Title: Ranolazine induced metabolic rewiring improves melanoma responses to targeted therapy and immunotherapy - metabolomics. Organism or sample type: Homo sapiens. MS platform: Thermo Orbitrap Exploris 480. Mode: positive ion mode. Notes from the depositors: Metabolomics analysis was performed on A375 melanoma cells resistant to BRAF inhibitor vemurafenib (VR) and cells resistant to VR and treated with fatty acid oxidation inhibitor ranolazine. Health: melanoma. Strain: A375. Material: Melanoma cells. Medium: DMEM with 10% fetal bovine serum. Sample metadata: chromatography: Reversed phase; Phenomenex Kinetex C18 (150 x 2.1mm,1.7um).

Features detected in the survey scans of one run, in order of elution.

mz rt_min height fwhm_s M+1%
238.952 0.83 4.6e4 4 -
189.980 0.83 4.6e4 17 -
182.029 0.83 2.2e5 7 -
224.948 0.83 9.7e4 6 -
236.957 0.83 9.3e4 5 -
214.003 0.84 4.6e4 7 -
172.977 0.84 7.7e5 14 4
229.236 0.84 8.1e4 74 -
119.001 0.84 7.8e4 3 -
450.032 0.84 4.1e4 2 -
307.083 0.85 1.3e5 3 20
157.086 0.85 4.3e4 2 -
175.942 0.85 5.8e4 6 -
170.982 0.85 5.7e4 8 -
140.996 0.85 4.4e4 6 -
190.987 0.85 5.7e4 10 -
222.113 0.85 5.5e4 13 -
111.522 0.85 4.3e4 2 -
163.112 0.85 3.9e4 43 -
99.512 0.86 5.4e5 10 -
166.053 0.86 1.5e5 4 -
148.043 0.86 1.4e5 3 -
365.194 0.86 1.1e5 72 -
137.046 0.86 6.1e4 3 -
238.928 0.86 4.8e4 25 -
142.966 0.86 4.4e4 11 -
171.101 0.87 4.8e4 4 -
111.521 0.87 4.0e4 3 -
99.014 0.88 1.2e5 5 -
90.008 0.88 1.1e5 2 -
110.522 0.89 6.5e4 7 -
104.071 0.89 7.2e4 76 -
86.097 0.89 6.1e5 12 -
114.055 0.90 1.6e5 78 -
133.105 0.90 2.6e5 12 -
90.008 0.90 1.2e5 4 -
171.101 0.91 4.7e4 3 -
99.014 0.91 1.3e5 2 -
194.115 0.92 2.9e5 2 -
268.104 0.92 5.2e5 6 12
182.081 0.93 6.9e5 7 10
165.055 0.93 1.2e5 7 -
157.086 0.93 5.5e4 6 -
224.128 0.93 4.2e4 31 -
360.319 0.93 4.1e4 55 -
227.410 0.94 7.6e4 4 -
359.316 0.94 1.5e5 59 -
168.013 0.94 1.2e5 12 -
403.219 0.94 4.7e4 22 -
171.101 0.95 5.3e4 5 -
99.014 0.96 1.1e5 2 -
285.298 0.96 6.8e4 74 -
90.977 0.97 4.1e4 15 -
196.008 0.97 4.1e4 10 -
111.522 0.97 3.9e4 6 -
99.014 0.98 1.2e5 2 -
101.509 0.98 4.2e4 21 -
88.023 0.98 5.7e4 4 -
100.014 0.98 4.4e4 51 -
194.115 0.99 3.5e5 3 -
110.522 0.99 6.5e4 4 -
284.099 1.00 6.7e4 3 -
157.086 1.00 4.3e4 4 -
99.512 1.00 5.2e5 4 -
227.408 1.01 8.1e4 15 -
185.117 1.01 4.9e4 35 -
159.102 1.02 5.1e4 13 -
100.039 1.02 6.6e4 63 -
295.227 1.03 4.3e4 62 -
153.998 1.03 6.5e4 16 -
110.522 1.03 7.0e4 3 -
111.521 1.03 4.4e4 3 -
331.284 1.05 3.6e5 61 -
88.023 1.05 5.2e4 3 -
370.355 1.05 4.0e4 29 -
157.086 1.07 5.5e4 13 -
110.522 1.08 7.9e4 3 -
203.139 1.08 7.9e4 7 -
83.039 1.08 4.5e4 56 -
83.517 1.08 4.2e4 24 -
162.058 1.09 1.0e5 11 -
99.014 1.09 1.5e5 7 -
96.553 1.10 6.4e4 19 -
289.966 1.10 5.4e4 49 -
88.022 1.10 4.1e4 5 -
189.123 1.10 5.4e4 6 -
94.546 1.10 3.9e4 34 -
94.045 1.11 2.6e5 63 -
129.102 1.11 5.9e4 71 -
269.248 1.11 1.0e5 67 -
102.553 1.11 5.5e4 32 -
102.034 1.12 5.9e5 64 -
90.008 1.12 1.6e5 6 -
403.215 1.12 6.1e4 66 -
110.522 1.13 9.2e4 2 -
111.522 1.13 5.2e4 11 -
227.410 1.13 7.9e4 5 -
102.536 1.13 5.7e4 14 -
142.086 1.14 5.4e4 69 -
88.023 1.14 4.7e4 6 -
194.115 1.15 3.5e5 2 -
253.118 1.15 6.1e4 6 -
90.008 1.15 1.4e5 2 -
110.522 1.15 8.5e4 3 -
199.029 1.15 4.8e4 43 -
145.035 1.16 1.2e5 55 -
99.512 1.16 5.3e5 10 -
90.008 1.17 1.2e5 1 -
75.055 1.17 9.8e4 64 -
165.983 1.18 6.5e4 46 -
156.066 1.18 4.8e4 62 -
99.014 1.19 1.6e5 5 -
90.028 1.19 4.8e4 46 -
116.524 1.19 4.3e4 13 -
129.055 1.21 4.5e4 50 -
143.040 1.21 1.9e5 52 -
154.967 1.22 7.0e4 55 -
88.023 1.22 4.7e4 4 -
129.066 1.23 8.4e4 64 -
265.253 1.23 7.2e4 74 -
82.022 1.24 1.1e5 38 -
150.014 1.24 9.3e4 50 -
110.522 1.24 8.5e4 3 -
99.014 1.25 1.6e5 3 -
110.522 1.26 8.6e4 3 -
243.159 1.26 4.0e4 63 -
88.023 1.27 4.4e4 3 -
83.086 1.28 6.9e4 58 -
194.115 1.29 3.4e5 8 -
139.963 1.29 4.2e4 44 -
610.184 1.29 3.9e4 22 -
90.008 1.30 1.6e5 2 -
332.288 1.30 8.0e4 58 -
255.232 1.31 2.6e5 78 -
74.531 1.31 4.7e4 53 -
123.040 1.31 4.2e4 61 -
110.522 1.32 6.2e4 2 -
88.023 1.32 5.7e4 4 -
157.086 1.32 5.6e4 5 -
129.018 1.32 5.3e4 32 -
99.014 1.33 1.7e5 4 -
115.039 1.33 8.5e4 65 -
219.174 1.33 4.1e4 45 -
99.044 1.34 9.7e4 56 -
300.061 1.34 4.5e4 50 -
87.081 1.34 3.0e5 48 -
90.008 1.34 1.5e5 3 -
70.013 1.35 7.1e5 52 -
156.966 1.35 5.8e4 43 -
121.065 1.35 6.4e5 58 -
69.070 1.35 7.3e4 37 -
88.023 1.35 6.5e4 3 -
227.408 1.36 8.4e4 10 -
171.102 1.36 5.7e4 21 -
110.522 1.36 7.8e4 3 -
87.004 1.37 1.4e5 51 -
157.013 1.37 1.1e5 79 -
93.034 1.37 7.0e4 32 -
417.212 1.37 4.6e4 61 -
221.154 1.38 8.1e4 61 -
74.032 1.38 4.6e4 50 -
84.028 1.38 5.1e4 44 -
91.054 1.38 4.5e4 51 -
403.250 1.39 7.1e4 55 -
119.086 1.39 7.9e5 71 -
99.014 1.39 1.4e5 2 -
160.116 1.39 1.3e5 79 -
219.134 1.39 4.1e4 25 -
90.008 1.39 1.6e5 3 -
73.065 1.39 8.7e4 29 -
299.062 1.40 2.1e5 48 -
117.055 1.40 5.3e4 33 -
101.096 1.40 1.4e5 50 -
131.082 1.40 8.2e4 47 -
185.117 1.41 3.9e4 6 -
83.536 1.42 1.0e5 54 -
99.034 1.42 5.7e4 15 -
145.050 1.42 3.7e5 58 -
158.961 1.43 8.7e5 39 -
241.216 1.43 9.3e4 68 -
88.023 1.43 6.0e4 4 -
171.101 1.43 6.0e4 4 -
99.512 1.43 5.2e5 13 -
194.115 1.43 3.7e5 5 -
125.986 1.43 3.4e5 58 -
73.532 1.43 3.2e5 53 -
171.993 1.43 1.3e5 52 -
143.997 1.43 7.8e4 52 -
185.154 1.43 5.8e4 56 -
341.305 1.43 4.9e4 56 -
128.019 1.43 4.2e4 42 -
79.018 1.43 5.1e5 51 -
120.081 1.43 3.0e5 23 -
104.542 1.43 2.3e5 52 -
99.531 1.43 2.2e5 51 -
99.014 1.43 1.5e5 4 -
90.008 1.43 1.4e5 2 -
445.120 1.43 8.5e4 62 -
71.029 1.43 5.8e4 21 -
297.082 1.44 8.9e5 51 -
298.082 1.44 1.6e5 50 -
120.024 1.44 1.2e5 48 -
250.612 1.44 4.8e4 22 -
135.081 1.44 9.9e4 56 -
127.039 1.45 2.0e5 72 -
121.966 1.45 4.4e4 39 -
299.079 1.46 1.2e5 49 -
298.086 1.46 6.2e4 29 -
225.060 1.46 4.5e4 24 -
371.101 1.46 6.4e4 51 -
215.164 1.46 4.2e4 51 -
237.221 1.47 8.0e4 61 -
167.013 1.48 1.5e5 59 -
110.542 1.48 1.5e5 47 -
194.115 1.48 3.5e5 5 -
91.028 1.48 1.5e5 42 -
88.023 1.48 5.3e4 2 -
180.990 1.48 4.0e4 43 -
110.522 1.48 7.3e4 2 -
122.068 1.48 6.3e4 27 -
159.121 1.49 6.4e4 75 -
176.013 1.49 1.5e5 43 -
92.522 1.49 6.2e4 19 -
251.201 1.49 4.2e4 63 -
168.102 1.49 4.1e4 67 -
82.537 1.50 6.8e5 56 -
141.959 1.50 6.0e5 58 -
77.999 1.50 1.4e5 57 -
301.474 1.50 1.2e5 42 -
151.035 1.50 1.1e5 58 -
130.967 1.50 1.0e5 45 -
173.030 1.50 7.1e4 45 -
198.001 1.50 6.9e4 32 -
172.018 1.50 5.5e4 32 -
115.087 1.50 3.5e5 78 -
157.097 1.50 1.6e5 79 -
145.097 1.50 1.2e5 72 -
223.064 1.51 3.0e5 51 -
144.102 1.51 1.8e5 81 -
83.038 1.51 8.1e4 49 -
132.004 1.51 7.9e4 53 -
130.008 1.51 2.4e5 47 -
148.019 1.51 9.5e4 43 -
253.216 1.52 8.8e4 77 -
110.522 1.52 6.8e4 2 -
241.180 1.52 4.0e4 61 -
113.060 1.52 9.5e4 66 -
281.051 1.52 8.1e4 34 -
370.355 1.53 4.4e4 27 -
110.009 1.53 4.3e4 40 -
99.014 1.53 1.6e5 7 -
204.087 1.53 5.4e4 54 -
171.102 1.53 5.3e4 6 -
162.998 1.54 9.0e4 34 -
160.133 1.54 7.7e4 77 -
88.023 1.54 5.1e4 3 -
167.999 1.55 5.1e4 44 -
103.050 1.55 5.4e4 60 -
76.039 1.56 5.8e5 78 -
110.522 1.56 7.4e4 2 -
239.201 1.56 5.0e4 69 -
207.985 1.56 1.0e5 36 -
97.991 1.56 4.4e4 51 -
185.117 1.56 3.9e4 6 -
90.009 1.57 1.6e5 15 -
102.013 1.57 4.1e4 39 -
132.121 1.57 6.4e4 61 -
157.122 1.57 7.9e4 75 -
85.065 1.57 5.1e4 57 -
87.044 1.58 6.0e4 50 -
171.102 1.58 5.3e4 5 -
101.060 1.58 8.3e4 74 -
110.522 1.58 8.1e4 2 -
99.014 1.59 1.4e5 10 -
120.089 1.59 8.8e4 58 -
606.920 1.59 1.1e5 48 -
173.128 1.59 1.0e5 72 -
88.023 1.59 4.8e4 1 -
159.969 1.60 1.4e5 52 -
148.977 1.61 6.1e4 43 -
313.274 1.61 1.4e5 62 -
128.071 1.61 8.0e4 74 -
139.982 1.61 6.7e4 34 -
110.522 1.63 6.0e4 2 -
88.023 1.63 5.1e4 1 -
269.284 1.63 4.6e4 53 -
194.115 1.63 3.7e5 7 -
508.003 1.63 8.5e4 29 -
85.029 1.63 4.2e4 55 -
103.039 1.64 8.0e4 43 -
224.063 1.64 5.2e4 47 -
173.117 1.64 1.7e5 78 -
99.512 1.65 5.1e5 4 -
403.219 1.65 5.3e4 35 -
171.102 1.66 5.1e4 3 -
227.410 1.66 6.8e4 5 -
97.040 1.66 4.1e4 31 -
403.250 1.67 5.9e4 11 -
283.263 1.67 3.3e5 80 -
176.972 1.68 1.3e5 40 -
141.066 1.68 9.9e4 69 -
308.091 1.68 5.1e4 9 -
128.951 1.68 4.1e4 58 -
267.268 1.69 7.1e4 56 -
110.522 1.69 6.4e4 3 -
236.939 1.69 6.0e4 30 -
114.972 1.69 5.7e4 44 -
118.050 1.70 5.0e4 64 -
182.962 1.70 4.1e4 8 -
100.011 1.70 6.1e4 28 -
239.237 1.70 5.5e4 54 -
257.410 1.71 8.6e4 1 -
206.131 1.71 7.5e4 76 -
186.112 1.71 5.3e4 71 -
88.023 1.71 3.9e4 3 -
194.118 1.71 2.4e5 2 -
110.522 1.71 6.4e4 2 -
285.242 1.71 4.0e4 37 -
186.956 1.72 3.6e5 38 -
271.227 1.72 1.5e5 81 -
102.128 1.72 1.2e5 7 -
171.076 1.72 8.1e4 77 -
186.993 1.72 6.5e4 60 -
299.258 1.72 1.1e5 81 -
443.572 1.72 1.0e5 1 -
210.113 1.72 8.7e4 2 -
124.039 1.72 8.7e4 79 -
152.071 1.73 4.1e4 6 -
247.167 1.73 1.5e5 1 -
202.107 1.73 4.8e4 3 -
242.100 1.74 4.0e5 2 11
173.078 1.74 2.9e5 2 -
122.097 1.74 1.1e5 1 -
151.097 1.74 7.6e4 3 -
189.123 1.74 7.3e4 2 -
323.200 1.74 1.7e5 1 -
178.123 1.74 9.7e4 1 -
162.076 1.74 6.6e4 16 -
606.783 1.75 8.0e5 1 -
606.532 1.75 6.3e5 1 86
607.284 1.75 1.7e5 1 -
809.042 1.75 1.1e5 1 -
110.522 1.75 7.6e4 2 -
233.150 1.75 1.3e5 2 -
90.008 1.75 1.2e5 3 -
184.058 1.75 1.1e5 5 -
203.139 1.75 2.3e5 2 -
166.086 1.75 1.8e5 2 -
194.118 1.75 6.9e4 2 -
217.105 1.76 8.7e5 1 -
195.123 1.76 5.0e5 2 -
232.154 1.76 1.2e5 1 -
240.180 1.76 7.8e4 1 -
298.097 1.76 5.4e5 1 -
231.084 1.76 1.4e5 2 -
110.522 1.76 1.2e5 1 -
247.129 1.76 4.4e4 1 -
229.155 1.77 5.1e5 1 -
253.118 1.77 1.8e5 1 -
155.082 1.77 6.2e4 70 -
176.074 1.77 5.5e5 2 9
146.118 1.77 4.7e5 1 -
223.108 1.77 3.4e5 1 -
256.175 1.77 3.2e5 1 -
348.070 1.77 2.4e5 1 -
439.101 1.77 1.9e5 2 -
284.207 1.77 1.8e5 1 -
295.165 1.77 1.7e5 2 -
786.165 1.77 1.2e5 2 -
267.134 1.77 8.2e4 1 -
420.545 1.77 5.8e4 1 -
231.170 1.78 8.2e5 2 10
417.927 1.78 3.8e5 1 90
388.916 1.78 2.9e5 1 54
237.123 1.78 2.5e5 1 -
460.613 1.78 2.3e5 1 73
275.110 1.78 1.7e5 1 -
159.092 1.78 1.5e5 1 -
99.014 1.78 1.4e5 2 -
795.663 1.78 1.0e5 1 -
206.094 1.78 9.3e4 1 -
144.066 1.78 8.2e4 77 -
146.060 1.78 8.2e4 1 -
300.202 1.78 8.4e5 1 11
283.175 1.78 6.6e5 1 11
305.157 1.78 6.3e5 1 12
217.155 1.78 2.1e5 1 -
263.142 1.78 1.6e5 2 -
795.913 1.78 1.1e5 1 -
203.091 1.78 9.8e4 1 -
328.233 1.78 8.3e4 1 -
827.440 1.78 4.1e4 4 -
457.112 1.79 3.1e5 1 -
379.223 1.79 2.2e5 1 37
316.223 1.79 1.5e5 1 -
269.095 1.79 1.5e5 1 -
229.137 1.79 1.3e5 2 -
319.136 1.79 9.3e4 2 -
244.658 1.79 9.2e4 1 -
314.181 1.79 8.4e4 2 -
